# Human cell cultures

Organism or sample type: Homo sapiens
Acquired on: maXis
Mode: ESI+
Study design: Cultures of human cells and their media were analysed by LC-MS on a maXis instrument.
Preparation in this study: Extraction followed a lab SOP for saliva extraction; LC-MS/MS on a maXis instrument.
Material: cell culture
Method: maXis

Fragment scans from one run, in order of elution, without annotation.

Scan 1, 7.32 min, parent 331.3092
132.0968 100
267.2714 99
223.9944 96
125.1315 95
329.2346 92
273.1443 87
143.0468 82
229.1988 81
307.9014 67
147.0852 59
289.9803 43
223.0021 25
313.3824 24
114.8755 21

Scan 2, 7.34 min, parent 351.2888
262.2516 100
184.0805 27
263.2610 20
293.0932 20
295.8322 18
109.1031 18
342.2768 16
206.1174 15
349.3119 11
336.9936 6
103.1153 5

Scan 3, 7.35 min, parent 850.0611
808.0017 100
184.0741 63
785.1508 33
850.0617 26
489.2069 20
579.1123 18
828.3344 18
763.4857 17
832.5956 17
243.1770 15
447.0449 14
833.5984 14
621.2878 12
559.6467 12
675.9805 12
213.0214 12
588.5306 12
808.9897 11
762.4929 10
587.5107 10
259.9489 10
208.1395 9
478.8140 9
701.4188 9
409.9385 9
445.1198 9
441.0011 9
656.6933 9

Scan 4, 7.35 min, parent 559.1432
559.1353 100
374.1087 13
373.0965 8
217.1237 6
375.2291 5
379.9929 5
298.0852 5
224.0614 5
193.0920 4
359.0745 4
207.0356 4
225.0605 4
210.0273 4
372.1091 4
203.1849 4
518.1059 4
537.6710 4
529.1616 4
302.8210 3
228.9900 3
521.6998 3
300.0530 3
450.7813 3
223.0677 3
316.7979 3
371.0970 3
533.2641 2
375.0909 2

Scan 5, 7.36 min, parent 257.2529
251.9281 100
115.9635 93
145.1015 60
205.1302 56
133.9721 55
103.0790 51
217.0584 47
235.8899 42
237.2259 40
184.0047 39
252.9157 23

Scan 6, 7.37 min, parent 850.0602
808.0021 100
205.9852 15
227.0033 15
339.9314 14
319.9447 13
802.4227 11
184.0769 11
825.8621 11
529.3789 11
809.0081 10
246.9247 9
848.5579 9
671.0762 9
805.2650 9
342.9483 9
537.0421 9
769.4470 9
666.1984 8
832.5344 8
397.2985 8
606.2493 8
591.9639 8
833.5884 7
305.9854 7
570.1219 6
682.9693 6
686.5201 6
430.2320 5

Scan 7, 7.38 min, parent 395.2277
367.1987 100
167.0336 52
372.2065 51
374.2000 49
313.1737 44
331.1767 37
368.2046 37
369.2012 34
173.0176 32
349.1819 32
177.0075 29
353.2881 23
176.9853 22
160.9944 22
113.0610 18
187.0308 18
203.0288 17
375.1989 17
255.0980 17
157.0198 17
213.0426 17
393.2055 15
351.1784 15
183.0673 14
255.0045 13
156.9848 13
168.9978 13
174.8974 13

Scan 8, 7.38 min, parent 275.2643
257.2506 100
258.2631 9
259.2535 8
187.1642 6
154.9687 6
270.0547 6
251.9582 6
107.0907 5
259.1602 5
231.1020 5
258.9150 4

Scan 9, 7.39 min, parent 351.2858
184.0741 100
262.2548 47
97.1009 37
349.2475 22
263.2539 22
173.0055 16
183.1019 16
125.0002 16
249.1123 15
256.2639 15
165.0639 14
335.2009 14
263.1577 14

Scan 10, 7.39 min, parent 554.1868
371.1019 100
552.4430 89
162.0216 56
184.0718 50
372.1090 46
194.1161 43
311.2469 43
331.2220 41
265.0414 39
533.0689 38
400.1501 37
464.7423 36
187.9795 35
430.3248 34
299.0613 33
537.9919 32
384.7350 31
552.3480 31
257.0434 30
249.1756 30
506.1198 29
223.0632 28
280.8905 28
177.9686 27
428.9456 27
551.3900 27
315.0927 26
551.4280 26

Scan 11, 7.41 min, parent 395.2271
372.2021 100
189.0045 76
349.1905 74
367.2006 71
331.1760 60
191.0212 34
174.9918 32
177.0057 29
369.2037 25
311.1497 22
160.9862 20
350.1939 20
351.1674 20
170.9963 20
214.1040 20
166.9813 19
185.0425 18
167.0414 18
227.0655 18
313.1663 18
116.9767 17
169.0469 17
229.0750 17
131.0028 17
203.0243 16
213.0447 16
354.3672 16
203.0450 16

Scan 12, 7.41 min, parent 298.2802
257.2492 100
239.2368 40
275.2600 22
95.0905 14
258.2457 12
179.1808 10
240.2452 10
113.1324 7
93.0741 7
121.1012 7
99.0790 6
265.3189 6
103.0795 6
253.2147 5
241.9271 4
260.1058 4
125.0408 4
275.2265 4
276.2608 4
111.0857 4
221.2263 4
139.1152 4
283.2819 4
163.1489 3
269.2419 3

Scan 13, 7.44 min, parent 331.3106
171.1244 100
269.0577 91
295.1063 88
97.0976 78
240.2718 77
97.0503 76
189.1654 71
296.2767 71
309.1696 71
153.1725 70
299.9152 70
95.0182 63
147.0837 62
272.2484 59
313.2957 59
143.0937 56
187.0200 55
123.1187 54
267.8842 52
329.1598 45
223.1810 38
215.1985 37
275.3336 27
242.9721 13
239.9742 12

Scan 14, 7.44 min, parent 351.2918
184.0769 100
262.2549 90
263.2501 43
349.1988 32
133.1005 31
97.1085 29
112.9721 28
156.9807 28
179.1383 23
331.3031 23
117.0688 22
308.9144 21
111.9731 19
256.2614 19
264.2550 19
257.2692 19
342.2835 18
251.1256 17
263.1442 17
220.2107 16
185.0813 16
203.1093 6

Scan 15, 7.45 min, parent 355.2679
331.3113 100
91.0399 93
139.1444 87
331.8859 86
95.0156 75
237.1384 75
323.1799 74
313.2819 64
353.1678 62
295.2772 61
349.3165 60
331.8144 46
133.9779 40
332.2955 34
315.9791 16

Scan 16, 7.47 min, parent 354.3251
331.3007 100
313.2902 36
195.0778 23
116.0736 20
117.0708 18
279.1032 17
193.1922 16
264.2595 15
174.0594 12
334.8203 8
141.1058 6
281.2764 4
324.8003 4

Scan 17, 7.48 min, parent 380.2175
339.1809 100
357.1939 70
341.1826 29
358.1970 25
340.1826 21
297.8719 14
247.0465 11
193.0538 11
338.2025 10
340.2262 10
170.9977 10
123.1149 10
337.1718 10
337.8874 10
272.0280 9
212.2151 9
245.0561 9
199.0308 9
335.1725 9
171.0325 8
185.0151 8
271.1342 8
225.0439 8
199.0055 7
251.1362 7
281.1447 7
285.1113 7
380.2168 7

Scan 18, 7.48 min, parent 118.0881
118.0872 100
75.0594 11

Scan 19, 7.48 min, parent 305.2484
263.8922 100
258.8897 95
235.8418 86
262.0985 83
167.9228 65
253.8977 60
95.0889 43

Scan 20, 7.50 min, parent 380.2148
357.1978 100
339.1827 61
341.1799 47
199.0248 38
359.1914 30
185.0115 27
174.9866 25
358.2000 25
340.1819 22
199.0601 14
227.0493 13
241.0793 13
189.0091 13
253.0745 13
337.1677 12
143.0044 12
184.9798 12
209.0860 12
168.0386 11
187.0029 11
207.0717 10
181.0549 9
357.2585 9
158.9879 9
241.1041 9
97.0852 9
273.0972 9
211.0328 9

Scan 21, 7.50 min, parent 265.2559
265.2536 100
247.2428 40
98.9782 21
240.9399 20
261.9126 17
107.0851 16
136.0590 16
109.0698 15
123.1158 15
224.9406 14
97.0655 13
100.0863 13
246.1813 13
109.0925 12
112.1218 12
143.1398 12
150.1344 12
165.0724 12
139.1147 12
141.0584 11
170.9264 9

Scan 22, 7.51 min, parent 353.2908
353.2858 100
184.0764 69
331.2970 35
101.0609 30
331.3196 30
309.1232 27
263.2615 27
283.0912 25
298.1247 25
163.1499 24
253.2789 23
188.9983 23
262.2632 22
77.0058 22
160.0404 21
296.2893 20
106.0718 19
314.0502 19
295.1527 18
256.2646 18
351.1732 18
332.3204 17
203.1788 17
237.0943 17
321.7628 17
349.2681 17
333.3166 17
186.0832 16

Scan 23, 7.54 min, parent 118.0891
118.0887 100
88.0089 20
99.9509 14
97.0857 6

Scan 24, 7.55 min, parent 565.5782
282.2798 100
310.3081 80
327.3331 29
309.3198 29
299.3101 22
281.2925 19
439.1047 17
283.2866 16
265.2538 15
530.1978 14
311.3140 13
355.0137 13
173.0261 11
276.9813 9
374.1979 8
520.9099 8
504.9845 7
540.6799 7
543.8600 7
446.7603 5
446.0788 4
139.1510 3
328.6954 3

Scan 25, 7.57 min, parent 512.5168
283.2715 100
256.2730 93
379.9447 90
339.2931 81
311.2931 79
473.8940 76
481.8129 75
284.2601 71
487.7483 62
402.7476 60
510.3429 60
314.0270 59
502.7141 52
259.2404 40
467.8909 38
416.8361 37
183.0497 33
257.1306 24
256.9382 20

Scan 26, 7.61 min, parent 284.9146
243.8802 100
265.2420 77
233.8979 65
279.9061 65
244.9779 63
97.0639 60
283.2598 53
185.1516 45
256.9621 44
260.9034 43
283.1238 43
146.0238 40
139.0766 36
215.8943 35
261.8983 31
247.2442 24
211.9566 20
212.0739 13
135.1159 10

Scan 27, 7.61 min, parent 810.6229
184.0803 100
299.1361 29
713.7647 24
489.9978 23
341.2798 23
185.1497 22
807.5361 22
185.0807 21
194.0148 21
719.9581 20
807.5856 19
375.7984 18
721.0499 18
624.7636 17
807.8266 17
316.9649 15
808.6538 15
299.2757 14
342.3104 14
808.5622 14
186.0748 12
392.0226 12
808.5880 12
693.8187 12
378.2810 11
535.7109 10
740.2539 10
642.0617 10

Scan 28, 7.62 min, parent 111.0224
99.5143 100
108.5185 66
109.5143 38
100.5086 32
91.5028 20
100.0112 6

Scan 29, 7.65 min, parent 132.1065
132.1027 100
111.0183 48
113.9685 29
86.1121 25
115.9661 21
87.1008 3

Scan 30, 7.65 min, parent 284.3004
284.2982 100
202.8640 23
264.8875 17
85.1052 16
231.8720 14
102.0938 13
243.2228 12
240.9841 10
261.8991 9
243.8808 3

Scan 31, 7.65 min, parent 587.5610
477.7823 100
325.2365 85
417.7206 79
277.8658 78
257.9967 76
343.8680 75
285.8145 66
216.0628 65
491.4391 65
517.8509 63
564.6663 58
569.5141 53
585.3027 19

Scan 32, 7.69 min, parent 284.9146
261.8926 100
226.9667 65
113.0663 58
243.9795 58
267.9998 55
279.8989 48
243.8853 41
219.1337 41
173.9910 40
157.1185 37
176.8585 35
251.9064 34
280.9030 30
215.8992 28
218.9034 27
222.8641 27
263.8911 27
202.8669 19
221.9620 6

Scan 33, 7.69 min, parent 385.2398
385.2368 100
143.9595 28
176.1136 26
142.1198 24
383.2807 21
361.8243 20
87.0584 19
249.9241 17
227.1033 17
228.0958 14
351.8461 14
281.0530 13
363.1913 13
383.1550 12
215.9897 4

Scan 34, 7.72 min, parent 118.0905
118.0864 100
117.9771 23
118.1241 14

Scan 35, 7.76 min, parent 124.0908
124.0869 100
107.0596 14

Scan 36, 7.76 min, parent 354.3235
331.3034 100
330.8536 37
333.3101 33
136.0551 33
349.3258 32
117.0716 31
313.2913 27
336.1168 27
142.9503 26
197.1307 25
331.3492 25
147.0845 22
335.1027 20
293.2714 11
330.8267 9
352.0653 9
332.3291 5

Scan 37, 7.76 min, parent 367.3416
367.3361 100
131.0891 53
220.0488 22
159.1147 19
133.1016 18
123.0786 17
261.2520 17
271.2371 17
145.1014 17
161.1278 17
177.1722 16
339.3110 16
200.1529 16
320.2736 15
255.2063 15
184.0724 14
301.2812 12
247.2399 11
202.1709 11
201.1570 10
242.9051 10
304.1413 6

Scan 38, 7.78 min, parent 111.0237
109.0182 100
107.0120 45
88.0040 39
97.0258 38
92.9470 30
96.9085 24
96.9479 8
100.0048 6

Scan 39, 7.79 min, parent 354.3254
127.0973 100
331.3012 89
115.9610 86
175.1282 82
325.8167 82
253.9052 75
301.2130 70
350.3096 65
113.0305 61
253.2470 56
319.2656 56
256.0843 54
115.0594 53
349.3065 47
175.9615 18
75.0450 12

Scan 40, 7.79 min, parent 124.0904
124.0891 100
107.0625 14

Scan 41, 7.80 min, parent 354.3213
331.3070 100
313.2865 46
349.3183 26
354.3242 21
157.0889 18
350.3034 14
181.2043 14
281.1322 13
217.9105 12
332.3150 12
291.2349 11
278.0049 11
310.1303 10
179.1173 9
315.3054 9
351.8345 8
309.8029 3

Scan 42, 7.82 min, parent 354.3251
331.3051 100
354.3219 67
313.2882 29
117.0732 24
333.3059 23
174.0575 17
91.0461 12
350.3445 12
329.7650 11
223.0947 10
314.9216 10
332.2867 10
107.0501 9
295.1845 9
314.2895 9
99.0662 9
298.9245 9
293.8644 8
351.3150 8
97.0482 8
282.3071 8
350.3142 8
349.3253 7
313.1504 7
352.1534 6
283.0949 4
334.2950 3

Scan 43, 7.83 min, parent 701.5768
184.0741 100
698.3125 9
363.8775 8
260.0850 8
273.9138 7
552.5931 7
544.7294 6
680.7960 6
189.1603 6
337.2762 6
659.6141 6
185.0778 5
429.0622 5
284.2928 5
523.7632 5
125.0019 5
323.2917 5
615.7346 5
376.7054 5
385.7321 4
369.3596 4
409.8175 4
683.5696 4
537.9513 3

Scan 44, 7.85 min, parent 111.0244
106.0169 100
102.0834 41
91.0327 16
91.9251 16

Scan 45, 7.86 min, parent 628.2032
371.1018 100
355.0703 47
373.1003 36
372.0999 25
223.0658 25
445.1210 22
356.0672 21
299.0608 20
297.0868 15
225.0476 13
267.0014 11
429.0883 11
285.0124 9
281.0475 7
447.1337 7
341.0128 6
300.0602 6
357.0598 6
286.0092 6
207.0349 5
625.5558 5
359.0277 5
197.0783 5
375.0792 5
283.0494 4
268.0095 4
448.1309 4
270.0055 4

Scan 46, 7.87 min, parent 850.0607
808.0023 100
184.0757 46
583.9626 32
460.8303 31
787.1036 31
574.4069 28
148.0453 27
601.6105 27
722.7750 25
807.8880 24
209.0830 23
392.9704 23
369.9356 22
523.9754 22
582.9902 21
832.5362 21
519.2745 18
575.7559 18
846.5927 17
314.9709 17
338.9200 17
831.5543 17
247.9341 16
834.5269 16
669.3027 15
556.9162 14
832.5959 14
337.9431 14

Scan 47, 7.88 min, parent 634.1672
359.0674 100
448.1436 92
263.0816 89
357.0660 85
373.1044 85
447.1154 80
519.2596 80
284.0504 77
516.2695 77
317.1324 75
590.6959 71
213.0779 70
270.9659 66
446.1162 66
301.0507 64
374.1038 62
263.9175 59
291.0792 58
611.1256 58
500.1076 56
465.6958 50
226.0368 48
502.4834 44
300.0614 42
369.7265 42
361.0429 11

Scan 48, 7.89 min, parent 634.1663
634.1578 100
267.9984 49
503.2103 47
296.8758 42
205.0779 40
208.8282 39
484.6712 37
503.1198 37
319.2292 34
352.2191 34
184.8892 34
184.0738 33
611.9858 29
224.0614 27
223.0656 27
301.0591 27
160.9104 26
399.0996 26
485.4249 26
229.0427 25
262.2597 24
357.0756 24
493.3897 24
374.1039 24
435.9927 23
451.0281 23
585.8956 22
412.1573 21

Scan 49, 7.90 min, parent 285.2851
263.8723 100
98.9613 81
279.9146 76
238.9285 71
230.8642 70
116.9736 70
215.8943 65
232.8817 61
176.8617 60
258.8891 59
149.1324 57
262.9801 51
240.8762 50
261.8877 30
262.9036 25
244.8803 19
244.9425 11

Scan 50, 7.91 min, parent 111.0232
100.0114 100
109.0215 53
92.9494 32
108.8675 7

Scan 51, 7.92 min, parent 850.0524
807.9971 100
850.0418 40
676.0358 35
195.1387 35
833.5782 30
808.9901 29
104.1133 26
183.1558 26
552.5157 23
445.3760 23
377.3074 20
500.1775 20
693.4893 20
185.0865 19
184.0882 19
490.0259 19
340.0280 18
425.2271 18
280.2610 17
663.4771 17
196.8902 16
497.2967 15
395.8290 15
591.6261 14
368.9824 14
635.6725 14
442.9419 14
783.0037 14
